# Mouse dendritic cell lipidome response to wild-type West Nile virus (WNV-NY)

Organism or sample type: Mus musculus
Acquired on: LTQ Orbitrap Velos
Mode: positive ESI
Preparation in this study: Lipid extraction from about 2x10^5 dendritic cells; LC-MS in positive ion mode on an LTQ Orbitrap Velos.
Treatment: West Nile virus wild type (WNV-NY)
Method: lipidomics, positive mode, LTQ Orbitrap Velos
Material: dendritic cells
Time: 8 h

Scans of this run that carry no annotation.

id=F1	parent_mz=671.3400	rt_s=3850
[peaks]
151.200 3
179.083 4
182.186 2
277.334 11
295.278 53
296.258 26
297.266 26
340.055 10
341.053 7
342.065 18
614.474 2
651.955 5
652.833 12
653.691 36
654.326 100
655.169 3

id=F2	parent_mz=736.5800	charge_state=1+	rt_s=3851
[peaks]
125.001 2
184.075 100
185.078 25
186.079 11

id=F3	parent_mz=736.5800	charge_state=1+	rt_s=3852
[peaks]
184.041 100
185.035 27
186.002 11

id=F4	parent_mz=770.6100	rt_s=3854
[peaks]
184.034 100
184.990 25
186.011 8
629.606 23
711.577 2

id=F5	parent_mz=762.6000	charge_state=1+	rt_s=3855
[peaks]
184.001 100
185.004 25
186.003 7
378.237 5

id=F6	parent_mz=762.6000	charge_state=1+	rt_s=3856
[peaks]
184.012 100
184.983 25
186.001 7
378.250 3

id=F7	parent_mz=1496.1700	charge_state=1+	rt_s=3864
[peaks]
734.608 60
735.590 85
736.608 53
737.507 2
748.667 8
749.667 14
750.700 6
760.602 54
761.600 100
762.580 61
763.361 3
774.741 8
775.656 17
776.679 9
917.729 3
918.758 6
919.738 5
943.738 2
944.694 5
945.692 4
1437.172 14

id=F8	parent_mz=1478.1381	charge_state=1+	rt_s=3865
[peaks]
718.630 100
732.695 11
734.553 25
744.641 50
748.634 5
758.707 4
760.632 67
774.666 16
884.686 3
901.910 3
917.730 5
943.703 12
1419.295 5

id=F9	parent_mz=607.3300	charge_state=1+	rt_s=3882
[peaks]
159.027 6
223.007 18
223.995 14
225.050 6
241.023 30
242.053 19
243.122 6
271.207 10
272.192 15
273.195 11
279.091 72
280.081 81
281.076 25
297.103 29
298.134 33
299.101 11
335.181 32
336.175 48
337.182 29
343.081 11
344.094 12
353.181 11
354.210 15
355.209 9
399.143 9
400.152 14
437.192 8
438.138 14
439.189 8
493.289 19
494.220 55
495.235 39
549.283 9
550.306 65
551.307 100
589.575 9

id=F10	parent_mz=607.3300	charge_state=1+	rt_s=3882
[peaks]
159.069 8
223.028 22
224.020 14
225.040 9
241.027 40
242.056 23
243.081 7
271.197 9
272.190 13
273.203 7
279.111 93
280.099 100
281.077 33
297.090 36
298.116 36
299.116 12
335.175 30
336.177 53
337.195 22
343.077 14
344.096 18
345.090 8
353.150 12
354.187 25
355.161 10
399.146 10
400.170 16
438.164 14
439.162 9
493.226 22
494.242 72
495.242 56
549.359 11
550.310 73
551.310 96
589.706 7

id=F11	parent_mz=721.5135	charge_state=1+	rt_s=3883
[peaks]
184.036 100
185.021 32
186.044 9
283.289 10
284.309 3
451.545 3
479.728 2
552.659 6
566.218 2
578.464 5
579.846 2
580.567 14
661.520 3
665.346 4
703.673 5
704.910 2

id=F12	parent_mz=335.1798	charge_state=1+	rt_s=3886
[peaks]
149.073 2
192.997 2
205.030 9
213.121 10
215.113 6
223.041 22
231.214 2
243.169 46
249.097 3
253.200 2
271.187 43
277.207 9
279.111 100
281.121 7
305.294 3
317.364 3

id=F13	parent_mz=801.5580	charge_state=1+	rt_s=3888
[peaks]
184.035 19
185.056 3
203.178 7
219.125 100
219.933 2
560.365 3
660.767 3
672.359 3
728.430 9
742.601 2
782.658 4
783.849 15
784.610 21

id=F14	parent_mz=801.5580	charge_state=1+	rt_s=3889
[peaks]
183.982 20
185.017 3
203.089 6
219.079 100
560.236 3
616.341 2
660.688 6
728.417 7
742.609 3
758.707 2
782.984 6
783.945 18
784.653 18

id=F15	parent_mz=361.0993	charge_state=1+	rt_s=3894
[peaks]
146.974 18
158.984 4
164.988 9
210.949 7
215.068 4
222.997 7
225.093 2
279.069 26
305.001 100
331.045 16
343.133 3

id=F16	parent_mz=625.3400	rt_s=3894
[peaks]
117.011 100
118.014 24
147.022 13
159.022 11
164.986 3
165.032 15
166.036 5
211.053 6
215.084 6
245.194 3
269.252 4
283.234 3
283.264 7
323.178 4
325.187 5
332.093 5
333.100 4
345.855 4
353.195 6
354.193 9
355.195 8
361.101 12
362.103 16
363.106 10
388.155 7
417.162 7
418.165 23
419.168 27
455.653 4

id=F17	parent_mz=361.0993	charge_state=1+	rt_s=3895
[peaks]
147.008 19
159.123 3
165.038 12
210.992 7
215.122 5
223.066 8
279.120 29
305.062 100
305.905 2
331.116 18
343.108 3

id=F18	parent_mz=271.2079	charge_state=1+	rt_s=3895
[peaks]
71.061 4
121.104 8
158.146 14
159.008 64
173.190 3
187.150 2
213.190 6
215.115 100
215.855 2
239.174 3
243.253 5
253.216 4
254.246 8

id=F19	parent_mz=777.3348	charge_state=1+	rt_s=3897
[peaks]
184.121 2
364.323 8
385.348 2
387.464 4
388.270 9
390.318 27
391.330 19
392.321 8
393.273 8
413.428 3
417.366 3
636.631 4
653.689 3
664.660 2
717.507 2
760.207 100
761.012 4

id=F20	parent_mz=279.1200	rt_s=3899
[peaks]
159.039 3
187.090 7
192.987 4
197.143 3
199.137 3
205.014 10
215.103 27
221.041 2
223.022 100
225.008 4
261.195 3

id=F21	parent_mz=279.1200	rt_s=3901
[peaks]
159.038 5
187.068 6
193.068 4
197.125 3
199.234 3
205.086 11
215.118 32
221.111 3
222.999 100
225.066 4
261.118 5

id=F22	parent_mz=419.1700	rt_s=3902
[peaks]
146.976 4
148.953 2
165.026 3
166.041 2
210.955 2
275.108 2
305.993 6
306.991 5
337.207 3
361.141 6
362.065 33
363.074 100
389.140 12
401.297 6

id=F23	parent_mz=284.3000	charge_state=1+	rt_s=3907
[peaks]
102.121 2
111.113 4
157.204 4
158.203 12
165.171 3
170.133 3
172.211 3
178.203 2
223.066 5
239.243 3
247.222 4
248.304 6
249.309 47
256.291 22
266.316 26
267.282 100

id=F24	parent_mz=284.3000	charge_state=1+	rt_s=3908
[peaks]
102.139 3
128.155 2
158.135 26
166.211 2
170.187 2
171.214 2
177.124 3
184.175 2
200.212 3
212.200 3
214.235 5
223.054 4
239.042 3
249.225 52
266.255 20
267.253 95
284.298 100

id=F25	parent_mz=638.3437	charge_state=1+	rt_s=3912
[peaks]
337.026 4
393.089 10
394.092 8
525.184 8
526.187 26
581.246 14
582.251 100

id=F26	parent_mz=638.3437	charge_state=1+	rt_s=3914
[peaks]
526.352 3
565.625 3
566.627 3
581.361 16
582.300 100
583.291 4
619.683 4
620.726 7
621.421 35

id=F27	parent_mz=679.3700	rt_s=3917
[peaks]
155.080 6
184.123 10
185.128 10
213.191 6
245.205 6
255.278 5
309.308 19
310.342 10
311.366 14
313.345 7
325.383 8
351.369 6
353.402 7
369.386 7
391.223 7
411.900 11
421.427 6
423.391 8
427.328 5
441.337 5
451.492 12
455.362 7
465.501 6
495.674 8
509.288 9
519.372 5
525.481 6
550.676 15
567.526 5
605.564 12
622.105 7
623.454 31
634.774 5
645.760 5
661.549 100
662.507 49

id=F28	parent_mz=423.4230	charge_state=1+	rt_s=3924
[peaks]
331.369 4
333.363 3
349.367 13
351.369 4
369.369 100
370.019 4

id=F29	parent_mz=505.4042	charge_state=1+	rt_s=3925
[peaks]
125.148 3
137.125 4
151.156 3
191.185 3
195.244 3
197.167 3
213.268 3
231.263 2
237.201 2
241.143 3
249.298 3
263.207 2
333.168 2
361.201 2
369.303 2
379.329 4
381.656 2
392.350 2
403.474 3
418.251 2
433.500 4
446.516 4
447.366 3
450.479 3
459.558 7
470.559 3
474.279 4
475.444 4
486.398 3
487.537 100
488.416 40
496.892 2

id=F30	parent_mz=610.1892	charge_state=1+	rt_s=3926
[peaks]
149.046 17
167.057 7
221.086 23
225.044 2
239.097 18
267.001 2
281.053 11
285.012 25
299.064 23
344.979 4
355.073 100
373.083 2
400.988 10
415.040 11
418.998 9
489.059 3

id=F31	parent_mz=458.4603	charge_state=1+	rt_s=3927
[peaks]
151.174 4
152.144 5
174.096 7
205.018 4
215.177 7
220.197 6
248.140 7
263.829 4
265.037 4
271.314 10
281.301 4
294.245 8
303.234 5
308.384 4
317.351 5
325.339 23
326.206 8
328.293 5
335.208 17
340.375 5
346.213 17
353.294 7
358.415 7
371.296 7
395.377 5
400.312 8
402.227 50
403.229 4
404.356 4
412.345 8
423.253 4
428.180 11
429.184 84
440.480 42
441.387 77
458.454 100

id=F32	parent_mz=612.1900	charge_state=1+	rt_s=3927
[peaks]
149.046 23
151.043 5
167.057 10
221.086 29
222.087 7
223.082 10
225.045 3
239.097 21
240.097 6
241.093 8
281.053 10
282.054 4
283.051 8
285.012 22
286.012 9
287.009 19
299.064 20
300.065 8
301.062 15
344.979 3
346.977 5
355.073 61
356.074 41
357.071 100
400.987 4
401.987 3
402.985 12
415.040 4
416.041 4
417.038 14
418.997 3
419.999 3
420.997 10
491.058 4
499.242 3
500.248 6

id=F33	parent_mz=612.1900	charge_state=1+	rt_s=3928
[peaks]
221.047 4
223.046 2
281.016 4
282.049 2
283.052 4
355.085 53
356.094 37
357.069 100
371.131 3
372.142 3
373.140 6
417.142 2
555.330 6
556.330 7
579.138 10
595.315 5

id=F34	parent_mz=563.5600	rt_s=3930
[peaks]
95.086 2
97.102 4
109.102 3
111.118 3
237.114 6
279.282 5
280.266 9
281.297 43
282.281 82
297.292 11
299.308 98
307.313 45
308.297 84
309.329 5
310.313 10
325.324 100
327.339 11
545.543 5
563.554 46

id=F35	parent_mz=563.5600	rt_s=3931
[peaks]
237.096 3
279.294 10
281.313 86
282.298 21
293.170 5
297.309 4
299.310 26
307.325 100
308.281 18
309.349 12
325.342 32
327.336 4
507.545 4
545.623 29

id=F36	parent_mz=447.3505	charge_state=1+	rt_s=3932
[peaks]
85.114 24
99.123 21
141.077 71
149.012 7
287.878 2
289.152 100
307.206 29

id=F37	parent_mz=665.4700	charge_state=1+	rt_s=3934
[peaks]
439.207 2
440.210 9
441.212 9
459.190 2
495.270 11
496.273 63
497.276 89
551.336 4
552.336 44
553.339 100
608.398 9
609.402 40
665.462 6

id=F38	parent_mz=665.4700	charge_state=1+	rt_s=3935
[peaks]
552.421 7
553.402 14
607.611 3
608.664 38
609.478 100
610.251 4

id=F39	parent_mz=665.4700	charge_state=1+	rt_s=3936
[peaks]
552.406 7
553.376 14
607.562 2
608.518 30
609.412 100
610.167 4

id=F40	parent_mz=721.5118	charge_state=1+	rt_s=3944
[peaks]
184.071 100
185.206 11
381.412 3
437.512 4
465.457 9
503.788 4
577.625 8
579.715 5
580.617 46
601.175 16
631.460 4
660.722 9
663.589 10
694.875 17
703.022 16
